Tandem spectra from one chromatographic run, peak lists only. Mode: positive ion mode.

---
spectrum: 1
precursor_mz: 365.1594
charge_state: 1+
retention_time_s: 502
ions:
  157.102: 15
  171.117: 16
  187.112: 15
  199.112: 18
  203.106: 15
  213.091: 16
  213.128: 14
  227.107: 18
  245.118: 19
  269.153: 15
  273.112: 20
  287.128: 17
  287.164: 22
  305.138: 16
  333.133: 17
  333.171: 17
  347.185: 17
  365.158: 100

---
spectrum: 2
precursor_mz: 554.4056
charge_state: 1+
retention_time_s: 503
ions:
  81.070: 2
  95.086: 6
  102.055: 4
  119.086: 3
  121.101: 3
  138.092: 2
  147.117: 3
  156.102: 10
  238.180: 7
  294.207: 5
  312.217: 9
  444.347: 7
  462.360: 6
  480.371: 5
  500.375: 6
  518.385: 18
  536.396: 20
  554.407: 100

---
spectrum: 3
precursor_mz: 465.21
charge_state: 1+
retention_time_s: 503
ions:
  95.049: 15
  119.086: 21
  121.101: 15
  173.097: 14
  184.074: 15
  225.128: 14
  239.107: 17
  267.138: 16
  281.154: 14
  299.128: 17
  313.143: 16
  355.155: 27
  387.182: 18
  393.385: 14
  415.176: 15
  433.189: 20
  447.348: 15
  465.217: 100

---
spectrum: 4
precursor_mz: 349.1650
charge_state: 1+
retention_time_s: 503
ions:
  119.086: 23
  145.101: 26
  157.102: 22
  173.096: 20
  183.116: 19
  201.128: 21
  211.112: 21
  215.108: 25
  229.123: 34
  243.138: 33
  257.117: 23
  271.133: 38
  289.144: 35
  303.160: 19
  317.139: 23
  331.154: 25
  331.191: 29
  349.164: 100

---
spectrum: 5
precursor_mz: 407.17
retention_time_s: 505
ions:
  109.065: 8
  159.117: 8
  241.123: 8
  255.100: 7
  269.120: 10
  269.150: 9
  283.132: 7
  287.127: 9
  297.115: 8
  297.146: 8
  315.121: 7
  315.158: 8
  329.138: 8
  329.174: 12
  347.148: 8
  375.141: 11
  389.195: 7
  407.167: 100

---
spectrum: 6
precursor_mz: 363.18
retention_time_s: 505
ions:
  81.070: 39
  82.073: 23
  107.086: 22
  157.101: 22
  171.117: 29
  197.133: 27
  225.129: 26
  243.101: 22
  243.138: 25
  257.154: 30
  285.148: 39
  303.122: 24
  303.159: 30
  313.143: 22
  317.175: 32
  331.153: 27
  345.170: 34
  363.180: 100

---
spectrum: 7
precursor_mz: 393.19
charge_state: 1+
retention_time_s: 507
ions:
  157.101: 32
  171.117: 32
  213.092: 26
  213.128: 31
  227.107: 31
  241.123: 31
  255.138: 42
  269.154: 28
  273.149: 31
  283.133: 36
  301.143: 46
  315.159: 52
  319.154: 31
  333.170: 36
  343.155: 36
  361.165: 38
  375.179: 32
  393.192: 100

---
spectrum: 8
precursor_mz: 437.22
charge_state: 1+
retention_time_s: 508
ions:
  107.086: 9
  197.096: 7
  199.112: 7
  211.111: 7
  215.107: 8
  239.106: 8
  253.122: 7
  257.117: 7
  271.132: 8
  281.118: 8
  285.112: 9
  299.163: 9
  313.179: 7
  327.159: 11
  331.153: 7
  345.133: 7
  405.150: 11
  437.217: 100

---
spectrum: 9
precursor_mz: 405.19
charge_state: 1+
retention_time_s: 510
ions:
  157.101: 12
  171.117: 11
  173.096: 11
  183.117: 13
  225.128: 12
  253.122: 12
  267.139: 13
  285.149: 17
  299.128: 11
  299.164: 13
  309.148: 12
  313.143: 14
  327.159: 16
  345.170: 18
  355.154: 11
  373.165: 17
  387.219: 11
  405.190: 100

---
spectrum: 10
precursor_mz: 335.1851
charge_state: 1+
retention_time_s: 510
ions:
  133.101: 9
  145.101: 8
  155.071: 22
  161.096: 14
  171.117: 9
  173.096: 8
  187.112: 8
  215.107: 13
  229.124: 8
  257.118: 9
  257.154: 9
  275.128: 8
  275.162: 9
  279.122: 9
  303.122: 8
  303.159: 8
  317.175: 15
  335.185: 100

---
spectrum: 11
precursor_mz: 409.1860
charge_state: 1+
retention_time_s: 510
ions:
  187.112: 19
  213.128: 18
  215.107: 18
  225.128: 20
  229.123: 28
  239.108: 24
  243.138: 23
  253.123: 22
  257.117: 23
  271.133: 38
  285.113: 19
  289.144: 18
  299.127: 33
  313.143: 19
  317.138: 28
  359.148: 19
  377.160: 32
  409.192: 100

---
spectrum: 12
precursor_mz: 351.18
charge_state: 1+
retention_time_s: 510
ions:
  203.107: 33
  213.128: 33
  217.122: 45
  231.102: 56
  231.138: 50
  235.133: 100
  241.122: 40
  245.117: 34
  245.153: 36
  259.133: 72
  273.149: 57
  287.164: 35
  291.159: 36
  301.143: 50
  315.120: 33
  319.154: 50
  333.169: 46
  351.180: 77

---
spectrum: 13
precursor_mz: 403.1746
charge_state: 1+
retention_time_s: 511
ions:
  95.085: 6
  105.070: 5
  107.086: 6
  119.086: 6
  131.086: 6
  145.101: 6
  185.133: 5
  209.133: 5
  223.113: 5
  255.138: 6
  283.132: 6
  325.143: 5
  325.180: 5
  343.155: 6
  357.170: 6
  371.148: 11
  385.164: 5
  403.173: 100

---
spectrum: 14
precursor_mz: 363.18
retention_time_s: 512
ions:
  81.070: 27
  95.085: 23
  133.102: 22
  145.102: 22
  157.101: 24
  225.128: 29
  229.123: 26
  239.142: 25
  243.138: 30
  257.153: 30
  271.096: 24
  271.133: 30
  285.148: 51
  303.159: 38
  317.174: 24
  331.153: 41
  345.170: 38
  363.179: 100

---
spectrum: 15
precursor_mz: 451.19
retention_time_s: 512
ions:
  109.065: 60
  157.101: 59
  171.117: 68
  173.096: 54
  177.092: 64
  211.111: 64
  229.123: 61
  239.107: 55
  253.122: 57
  267.137: 58
  271.132: 54
  295.132: 58
  313.143: 77
  341.139: 62
  355.154: 54
  359.150: 65
  419.171: 100
  447.346: 69

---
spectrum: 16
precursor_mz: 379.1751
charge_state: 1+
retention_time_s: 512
ions:
  157.101: 17
  171.117: 15
  185.097: 15
  213.127: 16
  227.107: 23
  231.138: 16
  241.123: 20
  245.117: 18
  259.133: 22
  269.118: 16
  273.149: 18
  283.133: 16
  287.128: 20
  301.143: 24
  319.154: 23
  329.175: 16
  347.151: 21
  379.174: 100

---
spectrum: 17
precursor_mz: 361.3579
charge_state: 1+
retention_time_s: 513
ions:
  79.054: 5
  81.070: 77
  84.081: 9
  86.096: 5
  93.070: 5
  95.086: 23
  107.086: 6
  109.101: 5
  121.101: 9
  137.133: 10
  138.128: 5
  140.144: 22
  149.132: 4
  157.170: 16
  283.133: 4
  290.284: 14
  344.331: 5
  361.358: 100

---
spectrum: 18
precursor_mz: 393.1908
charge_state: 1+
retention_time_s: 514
ions:
  113.060: 31
  119.086: 23
  171.117: 22
  185.096: 23
  213.127: 28
  217.123: 22
  241.122: 27
  255.138: 39
  269.153: 28
  273.148: 24
  283.132: 31
  301.143: 38
  315.159: 45
  333.170: 29
  343.155: 25
  361.167: 40
  375.178: 24
  393.191: 100

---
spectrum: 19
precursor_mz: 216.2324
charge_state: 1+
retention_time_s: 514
ions:
  83.086: 15
  97.101: 11
  111.117: 3
  198.222: 100
  216.233: 8

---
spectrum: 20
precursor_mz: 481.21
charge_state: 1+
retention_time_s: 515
ions:
  93.070: 16
  95.049: 9
  105.070: 9
  119.086: 14
  133.101: 14
  145.101: 14
  159.081: 14
  201.091: 9
  211.112: 9
  215.107: 13
  229.123: 15
  241.123: 14
  269.116: 18
  297.112: 9
  311.127: 15
  371.150: 15
  447.350: 20
  481.209: 100

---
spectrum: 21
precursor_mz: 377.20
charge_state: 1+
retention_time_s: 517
ions:
  169.102: 30
  215.108: 33
  239.107: 29
  239.143: 31
  257.117: 34
  257.153: 31
  271.133: 35
  271.167: 28
  285.112: 34
  285.146: 36
  299.164: 54
  317.139: 34
  327.159: 40
  331.190: 36
  345.132: 29
  345.168: 30
  359.186: 47
  377.196: 100

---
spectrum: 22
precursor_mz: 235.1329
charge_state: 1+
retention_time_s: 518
ions:
  105.070: 11
  119.086: 12
  131.086: 7
  133.101: 30
  135.081: 10
  143.085: 8
  147.081: 8
  147.117: 16
  157.102: 13
  161.096: 79
  175.077: 8
  175.112: 100
  185.096: 11
  189.128: 11
  203.107: 37
  207.138: 9
  217.123: 14
  235.133: 56

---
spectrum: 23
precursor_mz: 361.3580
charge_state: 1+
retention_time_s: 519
ions:
  81.070: 77
  84.081: 8
  93.070: 7
  95.086: 22
  107.086: 11
  109.101: 8
  121.101: 11
  137.133: 10
  140.144: 24
  157.170: 18
  171.117: 7
  241.123: 8
  255.138: 8
  283.135: 7
  290.284: 13
  301.143: 9
  329.137: 9
  361.358: 100

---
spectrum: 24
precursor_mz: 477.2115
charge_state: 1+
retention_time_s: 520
ions:
  81.070: 9
  93.070: 12
  95.086: 6
  107.085: 5
  109.065: 6
  119.086: 10
  133.102: 11
  145.101: 10
  159.118: 10
  169.102: 11
  173.096: 5
  279.138: 5
  339.159: 6
  367.153: 9
  399.182: 12
  445.188: 12
  447.347: 10
  477.215: 100

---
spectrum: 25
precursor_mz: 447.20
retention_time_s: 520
ions:
  81.070: 35
  107.086: 69
  121.101: 35
  135.081: 54
  143.086: 51
  145.101: 62
  157.102: 60
  171.118: 52
  173.096: 59
  203.106: 62
  281.153: 63
  295.133: 59
  309.148: 60
  351.159: 59
  369.171: 86
  397.204: 35
  415.178: 100
  429.188: 67

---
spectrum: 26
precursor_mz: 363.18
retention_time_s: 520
ions:
  121.101: 17
  143.086: 17
  157.101: 19
  187.112: 17
  197.133: 17
  225.129: 24
  229.123: 21
  243.101: 17
  257.153: 23
  271.133: 24
  285.148: 30
  303.160: 25
  313.143: 19
  317.176: 20
  331.154: 27
  345.169: 21
  345.208: 18
  363.179: 100

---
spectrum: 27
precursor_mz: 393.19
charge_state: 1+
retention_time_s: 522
ions:
  121.101: 25
  171.116: 26
  213.092: 28
  213.127: 26
  227.108: 32
  241.122: 40
  255.138: 52
  269.117: 25
  273.149: 25
  283.133: 45
  287.164: 29
  297.148: 25
  301.143: 36
  315.158: 55
  333.170: 29
  343.155: 26
  361.166: 35
  393.191: 100

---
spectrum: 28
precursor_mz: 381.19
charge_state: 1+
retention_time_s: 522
ions:
  157.101: 54
  173.097: 60
  201.091: 57
  201.128: 52
  215.108: 55
  229.123: 67
  243.138: 77
  257.118: 52
  257.153: 53
  271.133: 71
  285.148: 54
  289.143: 77
  303.123: 54
  303.158: 80
  321.170: 58
  331.154: 67
  349.165: 52
  381.191: 100

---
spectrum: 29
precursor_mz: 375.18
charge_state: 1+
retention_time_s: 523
ions:
  119.086: 10
  133.101: 9
  145.101: 8
  157.102: 11
  173.097: 9
  209.132: 8
  227.108: 9
  237.128: 10
  241.123: 10
  255.139: 14
  269.154: 12
  283.132: 12
  297.149: 13
  315.159: 18
  343.155: 12
  357.171: 12
  357.207: 10
  375.179: 100

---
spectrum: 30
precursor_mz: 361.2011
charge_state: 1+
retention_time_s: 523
ions:
  81.070: 69
  93.070: 11
  95.086: 19
  121.101: 12
  127.039: 100
  140.144: 24
  157.170: 15
  227.107: 10
  241.122: 11
  255.138: 12
  269.154: 19
  273.113: 15
  290.284: 11
  301.143: 14
  311.164: 13
  329.175: 29
  343.191: 12
  361.202: 90

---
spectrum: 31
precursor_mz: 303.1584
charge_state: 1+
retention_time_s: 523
ions:
  107.086: 8
  145.102: 7
  157.102: 7
  161.060: 7
  173.096: 7
  183.116: 7
  201.091: 17
  202.099: 12
  203.107: 23
  225.128: 7
  227.107: 12
  243.138: 17
  245.117: 53
  257.154: 10
  261.148: 15
  285.148: 10
  285.184: 7
  303.158: 100

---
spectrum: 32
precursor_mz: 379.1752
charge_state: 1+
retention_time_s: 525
ions:
  107.085: 12
  133.101: 12
  145.101: 11
  157.102: 14
  171.117: 15
  173.096: 12
  199.112: 13
  227.108: 18
  241.122: 14
  245.118: 14
  259.133: 17
  273.148: 15
  287.128: 18
  301.143: 18
  301.180: 13
  319.155: 17
  347.149: 13
  379.174: 100

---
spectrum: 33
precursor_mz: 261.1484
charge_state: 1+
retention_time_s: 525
ions:
  119.086: 9
  131.086: 10
  145.102: 12
  157.101: 10
  159.081: 16
  159.117: 16
  161.096: 11
  173.096: 18
  173.133: 14
  183.117: 10
  187.112: 57
  201.091: 26
  201.128: 42
  215.145: 12
  229.087: 10
  229.122: 12
  243.138: 15
  261.149: 100

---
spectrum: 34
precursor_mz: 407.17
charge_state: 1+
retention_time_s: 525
ions:
  133.101: 9
  143.085: 9
  157.101: 9
  171.117: 9
  185.096: 9
  227.107: 8
  241.122: 9
  269.153: 9
  287.126: 9
  297.147: 9
  301.141: 8
  315.121: 10
  315.158: 10
  329.174: 9
  357.169: 8
  375.140: 10
  375.184: 9
  407.166: 100

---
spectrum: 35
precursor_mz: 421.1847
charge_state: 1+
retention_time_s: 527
ions:
  107.086: 7
  227.108: 7
  241.124: 8
  255.139: 9
  269.118: 10
  269.155: 8
  283.134: 14
  301.145: 10
  311.129: 7
  315.161: 7
  329.140: 10
  329.176: 7
  343.155: 10
  343.193: 8
  361.167: 8
  371.151: 8
  389.161: 9
  421.186: 100

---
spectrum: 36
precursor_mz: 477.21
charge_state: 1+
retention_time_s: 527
ions:
  95.086: 4
  105.070: 4
  107.086: 9
  109.065: 4
  119.086: 5
  123.081: 10
  133.101: 5
  149.096: 4
  163.076: 4
  177.091: 4
  201.091: 4
  243.102: 5
  265.123: 5
  367.153: 4
  385.166: 4
  445.184: 11
  447.347: 4
  477.214: 100

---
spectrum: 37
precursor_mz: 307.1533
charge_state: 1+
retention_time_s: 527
ions:
  119.085: 22
  121.101: 40
  131.086: 20
  145.101: 25
  159.117: 34
  173.096: 31
  173.132: 24
  187.112: 43
  201.128: 23
  215.108: 34
  219.138: 23
  229.122: 36
  243.175: 21
  247.132: 43
  261.149: 21
  275.128: 37
  289.179: 29
  307.152: 100

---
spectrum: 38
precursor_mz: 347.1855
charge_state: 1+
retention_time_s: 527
ions:
  105.070: 26
  119.086: 28
  157.101: 34
  199.112: 31
  213.091: 29
  213.127: 30
  227.108: 30
  241.121: 26
  241.158: 28
  255.101: 31
  269.154: 37
  287.128: 59
  287.164: 29
  301.179: 33
  315.122: 27
  315.161: 33
  329.175: 54
  347.185: 100

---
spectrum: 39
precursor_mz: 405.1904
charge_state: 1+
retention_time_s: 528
ions:
  93.070: 11
  107.085: 10
  119.086: 10
  145.101: 11
  159.117: 10
  225.128: 10
  253.122: 14
  267.138: 13
  271.133: 10
  285.149: 11
  299.164: 10
  313.144: 13
  327.160: 14
  345.169: 12
  355.155: 11
  373.165: 16
  387.179: 10
  405.190: 100

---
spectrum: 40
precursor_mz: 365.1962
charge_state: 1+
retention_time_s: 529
ions:
  107.086: 62
  157.101: 77
  171.117: 66
  185.133: 61
  199.111: 59
  227.107: 98
  231.102: 64
  231.139: 59
  245.117: 85
  273.115: 69
  273.144: 60
  287.128: 60
  287.164: 77
  305.138: 75
  333.134: 78
  333.170: 72
  347.186: 58
  365.196: 100

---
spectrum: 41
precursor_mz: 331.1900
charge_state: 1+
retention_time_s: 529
ions:
  107.086: 22
  145.102: 20
  151.076: 19
  157.101: 18
  171.117: 16
  173.096: 17
  197.133: 18
  211.113: 18
  211.148: 18
  229.122: 23
  257.118: 17
  257.154: 20
  271.132: 55
  271.169: 16
  285.185: 28
  313.143: 17
  313.180: 42
  331.190: 100

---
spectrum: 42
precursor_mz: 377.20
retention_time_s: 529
ions:
  107.085: 40
  211.113: 40
  225.128: 36
  229.123: 33
  239.144: 39
  257.118: 39
  257.154: 34
  267.138: 35
  271.169: 36
  285.149: 35
  299.128: 37
  299.164: 61
  317.138: 42
  317.176: 36
  327.159: 37
  345.170: 46
  359.186: 53
  377.196: 100

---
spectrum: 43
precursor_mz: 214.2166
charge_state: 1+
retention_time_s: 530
ions:
  79.054: 1
  81.070: 14
  83.086: 8
  84.081: 1
  85.065: 1
  95.086: 19
  97.101: 6
  109.101: 9
  111.117: 1
  123.117: 3
  137.133: 1
  179.179: 1
  184.206: 1
  196.206: 5
  197.190: 1
  214.217: 100

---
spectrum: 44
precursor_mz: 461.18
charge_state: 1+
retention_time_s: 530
ions:
  95.049: 6
  95.086: 8
  107.086: 4
  109.065: 6
  119.086: 9
  121.101: 3
  133.101: 3
  145.102: 4
  157.103: 5
  159.081: 4
  175.112: 4
  177.091: 3
  187.112: 4
  281.118: 4
  401.196: 7
  425.290: 10
  447.348: 7
  461.179: 100

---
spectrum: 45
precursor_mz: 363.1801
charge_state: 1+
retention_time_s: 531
ions:
  119.086: 15
  171.117: 15
  211.113: 15
  225.128: 18
  229.121: 20
  243.102: 17
  243.138: 19
  257.153: 22
  271.133: 25
  271.169: 15
  285.148: 36
  303.159: 21
  313.142: 17
  317.173: 16
  331.154: 24
  345.168: 19
  345.208: 18
  363.179: 100

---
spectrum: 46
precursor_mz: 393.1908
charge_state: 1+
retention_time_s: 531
ions:
  173.096: 23
  175.112: 22
  213.127: 25
  227.108: 24
  237.128: 21
  241.122: 29
  255.138: 37
  273.149: 31
  283.133: 26
  287.164: 25
  301.143: 36
  315.159: 34
  333.170: 28
  343.154: 27
  357.169: 20
  361.165: 34
  375.178: 23
  393.191: 100

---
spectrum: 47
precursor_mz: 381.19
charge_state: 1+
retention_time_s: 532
ions:
  145.101: 56
  161.096: 60
  173.097: 57
  183.117: 54
  215.108: 77
  229.123: 95
  243.102: 65
  243.138: 100
  257.117: 75
  271.132: 58
  275.127: 61
  285.148: 57
  289.143: 88
  303.158: 77
  317.138: 61
  331.155: 71
  349.168: 70
  381.194: 87

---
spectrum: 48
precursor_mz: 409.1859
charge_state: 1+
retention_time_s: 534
ions:
  121.101: 21
  133.101: 21
  157.101: 21
  171.117: 20
  211.112: 28
  215.107: 22
  219.102: 21
  229.122: 30
  239.107: 19
  257.117: 28
  271.133: 23
  285.111: 20
  289.143: 20
  299.128: 29
  317.138: 32
  331.153: 20
  377.160: 30
  409.192: 100

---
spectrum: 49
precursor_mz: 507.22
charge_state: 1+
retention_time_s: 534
ions:
  93.070: 5
  95.049: 5
  95.085: 13
  105.070: 5
  107.086: 6
  109.065: 5
  121.065: 5
  131.085: 5
  139.075: 6
  157.101: 11
  161.096: 6
  171.117: 5
  187.075: 5
  217.121: 5
  397.163: 6
  443.167: 5
  475.198: 13
  507.221: 100

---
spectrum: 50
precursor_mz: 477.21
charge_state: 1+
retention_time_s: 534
ions:
  93.070: 8
  95.049: 8
  105.070: 5
  107.086: 5
  119.086: 8
  123.080: 4
  131.085: 4
  133.101: 10
  135.080: 5
  159.081: 8
  163.076: 4
  185.096: 5
  211.112: 4
  243.137: 4
  283.169: 4
  325.143: 5
  445.185: 12
  477.214: 100

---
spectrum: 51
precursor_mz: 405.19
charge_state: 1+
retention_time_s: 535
ions:
  91.054: 16
  119.086: 15
  151.076: 25
  152.079: 14
  169.101: 11
  199.112: 11
  211.112: 11
  225.128: 10
  253.123: 14
  267.138: 15
  271.132: 12
  285.149: 12
  313.144: 15
  327.159: 16
  345.171: 12
  373.165: 17
  387.219: 11
  405.190: 100

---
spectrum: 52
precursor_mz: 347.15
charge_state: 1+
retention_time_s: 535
ions:
  107.086: 8
  157.102: 10
  159.081: 9
  171.117: 10
  187.112: 8
  199.112: 9
  227.107: 11
  227.143: 8
  241.123: 11
  255.101: 9
  269.153: 13
  283.169: 8
  287.128: 10
  287.164: 12
  301.180: 12
  315.158: 11
  329.175: 13
  347.147: 100

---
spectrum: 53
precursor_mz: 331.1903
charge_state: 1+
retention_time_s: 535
ions:
  107.086: 17
  109.101: 34
  111.117: 33
  145.101: 17
  159.081: 28
  169.101: 15
  183.117: 18
  185.096: 25
  203.071: 15
  211.112: 16
  225.164: 17
  229.123: 18
  269.190: 22
  271.133: 20
  271.169: 15
  285.185: 18
  313.180: 33
  331.190: 100

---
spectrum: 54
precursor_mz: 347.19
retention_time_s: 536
ions:
  107.086: 20
  157.101: 28
  159.117: 23
  171.117: 21
  199.112: 29
  227.107: 26
  241.123: 31
  241.159: 23
  255.138: 26
  269.154: 32
  287.128: 24
  287.164: 35
  301.180: 25
  311.162: 25
  315.122: 21
  315.158: 31
  329.174: 36
  347.186: 100

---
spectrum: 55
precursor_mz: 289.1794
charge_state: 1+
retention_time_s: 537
ions:
  121.101: 17
  145.101: 12
  149.060: 49
  149.096: 15
  151.076: 19
  159.117: 11
  169.101: 10
  173.096: 14
  177.091: 12
  187.112: 11
  191.107: 18
  201.128: 10
  215.107: 10
  229.123: 22
  229.159: 17
  243.175: 11
  271.169: 53
  289.179: 100

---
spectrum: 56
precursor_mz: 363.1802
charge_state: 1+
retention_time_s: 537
ions:
  81.070: 26
  84.081: 27
  95.086: 20
  171.117: 20
  187.112: 25
  211.113: 22
  215.106: 23
  225.128: 29
  229.122: 21
  243.137: 23
  271.133: 26
  285.148: 30
  303.159: 31
  313.144: 20
  331.154: 29
  345.170: 21
  345.206: 20
  363.179: 100

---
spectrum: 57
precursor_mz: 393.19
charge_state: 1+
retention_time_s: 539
ions:
  157.101: 19
  171.117: 20
  185.096: 18
  213.128: 17
  227.108: 21
  241.122: 18
  255.139: 33
  269.154: 19
  273.148: 17
  283.133: 28
  287.164: 20
  297.147: 18
  301.143: 25
  315.159: 19
  333.169: 20
  343.154: 19
  361.164: 21
  393.191: 100

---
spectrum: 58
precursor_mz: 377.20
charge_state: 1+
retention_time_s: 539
ions:
  119.086: 25
  157.101: 25
  183.117: 36
  197.133: 24
  229.123: 33
  257.115: 29
  267.138: 25
  271.169: 25
  285.111: 35
  285.149: 41
  299.128: 26
  299.164: 50
  317.138: 29
  317.175: 28
  327.157: 34
  345.170: 42
  359.187: 37
  377.196: 100

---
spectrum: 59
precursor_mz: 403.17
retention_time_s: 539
ions:
  107.086: 8
  119.086: 6
  121.101: 6
  135.081: 6
  157.101: 8
  161.096: 6
  237.127: 6
  241.123: 6
  297.148: 7
  311.126: 6
  311.163: 6
  325.180: 6
  343.153: 8
  367.283: 8
  371.148: 7
  371.186: 6
  385.201: 8
  403.173: 100

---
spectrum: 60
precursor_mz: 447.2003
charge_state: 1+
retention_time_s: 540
ions:
  95.085: 4
  105.070: 7
  107.086: 5
  133.101: 4
  135.080: 4
  145.101: 6
  171.117: 6
  187.112: 4
  267.139: 4
  281.116: 6
  309.149: 4
  337.143: 5
  355.154: 6
  369.170: 3
  387.181: 7
  411.217: 6
  415.175: 10
  447.205: 100

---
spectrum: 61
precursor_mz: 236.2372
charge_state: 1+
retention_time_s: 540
ions:
  79.054: 8
  81.070: 76
  83.086: 13
  93.070: 21
  95.086: 37
  97.101: 6
  98.097: 6
  100.112: 3
  107.086: 18
  109.101: 34
  121.101: 15
  123.117: 31
  135.117: 3
  140.144: 15
  149.132: 6
  163.148: 3
  176.079: 4
  236.237: 100

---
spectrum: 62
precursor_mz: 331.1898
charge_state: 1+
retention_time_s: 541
ions:
  107.086: 11
  119.086: 8
  133.101: 8
  151.075: 8
  157.101: 7
  183.117: 12
  211.112: 11
  215.107: 7
  225.164: 8
  229.122: 11
  253.123: 9
  257.118: 11
  271.137: 9
  271.170: 14
  285.185: 13
  299.129: 8
  313.179: 21
  331.189: 100

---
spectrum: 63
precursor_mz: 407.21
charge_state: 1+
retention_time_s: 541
ions:
  145.100: 71
  187.111: 68
  199.111: 70
  201.126: 66
  227.107: 88
  255.136: 63
  269.115: 80
  269.151: 81
  283.130: 73
  287.126: 66
  297.145: 88
  301.141: 63
  315.118: 71
  315.156: 100
  329.172: 82
  347.146: 68
  357.168: 63
  375.138: 93

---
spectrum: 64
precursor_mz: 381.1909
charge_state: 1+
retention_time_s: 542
ions:
  145.101: 39
  147.081: 41
  187.112: 52
  201.091: 44
  211.112: 43
  215.107: 44
  229.123: 53
  243.138: 50
  257.117: 50
  261.148: 45
  271.133: 52
  289.143: 51
  303.159: 42
  317.138: 47
  321.171: 40
  331.154: 51
  349.165: 55
  381.192: 100

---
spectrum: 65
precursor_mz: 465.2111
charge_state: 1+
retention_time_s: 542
ions:
  91.054: 7
  93.070: 7
  105.070: 9
  123.081: 6
  149.097: 6
  161.096: 11
  211.111: 9
  267.137: 10
  271.133: 6
  281.154: 11
  295.131: 10
  327.160: 11
  355.154: 6
  373.164: 11
  405.195: 6
  429.192: 11
  433.187: 14
  465.215: 100

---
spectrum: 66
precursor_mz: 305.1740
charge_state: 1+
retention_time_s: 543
ions:
  93.070: 24
  121.101: 38
  145.102: 24
  157.101: 24
  159.117: 23
  171.117: 34
  173.096: 22
  185.096: 28
  185.132: 31
  199.111: 22
  213.091: 23
  217.123: 21
  245.116: 33
  245.153: 36
  259.168: 31
  273.112: 27
  287.163: 92
  305.174: 100

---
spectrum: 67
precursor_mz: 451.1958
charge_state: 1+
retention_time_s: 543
ions:
  95.085: 7
  109.065: 9
  119.085: 8
  133.102: 8
  145.101: 8
  157.101: 8
  205.084: 10
  243.138: 7
  267.137: 7
  285.113: 7
  323.164: 7
  341.176: 7
  359.147: 11
  373.199: 7
  391.174: 7
  419.169: 12
  447.347: 8
  451.194: 100

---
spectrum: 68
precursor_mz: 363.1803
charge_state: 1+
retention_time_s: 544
ions:
  81.070: 39
  84.081: 23
  171.117: 22
  183.117: 20
  197.133: 24
  215.106: 23
  225.128: 19
  229.123: 21
  239.142: 19
  243.138: 27
  257.153: 26
  271.133: 34
  285.148: 39
  303.123: 21
  303.159: 30
  331.154: 35
  345.167: 22
  363.179: 100

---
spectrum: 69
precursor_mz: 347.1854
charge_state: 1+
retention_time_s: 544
ions:
  105.070: 16
  107.086: 20
  135.081: 16
  145.101: 16
  157.101: 25
  171.117: 20
  199.112: 22
  227.107: 22
  227.143: 23
  241.122: 26
  255.139: 22
  269.154: 23
  283.169: 17
  287.164: 33
  301.179: 24
  315.158: 35
  329.174: 29
  347.185: 100

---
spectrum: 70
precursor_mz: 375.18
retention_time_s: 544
ions:
  107.086: 12
  119.086: 12
  143.086: 11
  157.101: 10
  185.132: 11
  209.133: 13
  237.127: 13
  241.122: 11
  255.138: 14
  269.153: 15
  283.132: 14
  297.148: 18
  301.143: 12
  315.155: 14
  343.154: 20
  357.169: 17
  357.207: 12
  375.178: 100

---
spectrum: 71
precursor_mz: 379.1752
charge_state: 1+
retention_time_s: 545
ions:
  119.086: 18
  133.101: 20
  171.117: 18
  173.096: 16
  199.112: 19
  213.127: 19
  217.122: 17
  227.108: 21
  241.123: 22
  259.132: 24
  269.121: 17
  269.152: 19
  287.128: 20
  301.143: 20
  301.179: 22
  329.138: 17
  329.169: 18
  379.173: 100

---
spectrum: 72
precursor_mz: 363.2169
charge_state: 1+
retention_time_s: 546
ions:
  81.070: 4
  101.060: 13
  129.055: 59
  159.117: 10
  171.117: 3
  187.112: 5
  201.127: 4
  215.107: 12
  229.123: 4
  247.133: 4
  257.117: 3
  271.169: 8
  275.128: 10
  289.143: 6
  313.179: 5
  331.190: 22
  345.207: 8
  363.217: 100

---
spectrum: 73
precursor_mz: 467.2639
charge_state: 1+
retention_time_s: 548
ions:
  79.054: 48
  81.070: 32
  85.029: 67
  91.039: 49
  91.054: 100
  93.070: 50
  95.086: 24
  97.028: 60
  105.070: 66
  107.086: 27
  119.086: 30
  121.101: 31
  127.039: 32
  131.086: 33
  133.101: 57
  145.101: 24
  171.117: 24
  305.211: 46

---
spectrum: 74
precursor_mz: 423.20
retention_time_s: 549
ions:
  105.070: 59
  159.117: 63
  211.112: 85
  215.107: 68
  225.128: 72
  243.102: 59
  243.137: 61
  253.122: 72
  267.139: 58
  271.133: 67
  285.112: 58
  285.149: 100
  313.143: 100
  327.159: 63
  331.155: 89
  345.171: 89
  363.181: 78
  391.175: 79

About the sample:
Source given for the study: environmental samples
Acquired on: Q Exactive
Preparation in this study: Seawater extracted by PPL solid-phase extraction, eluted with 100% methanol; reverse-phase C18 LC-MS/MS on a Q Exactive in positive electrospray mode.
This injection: extract: PPL solid-phase extraction, methanol elution; material: seawater dissolved organic matter; method: C18 reverse phase, positive ESI, Q Exactive
Study: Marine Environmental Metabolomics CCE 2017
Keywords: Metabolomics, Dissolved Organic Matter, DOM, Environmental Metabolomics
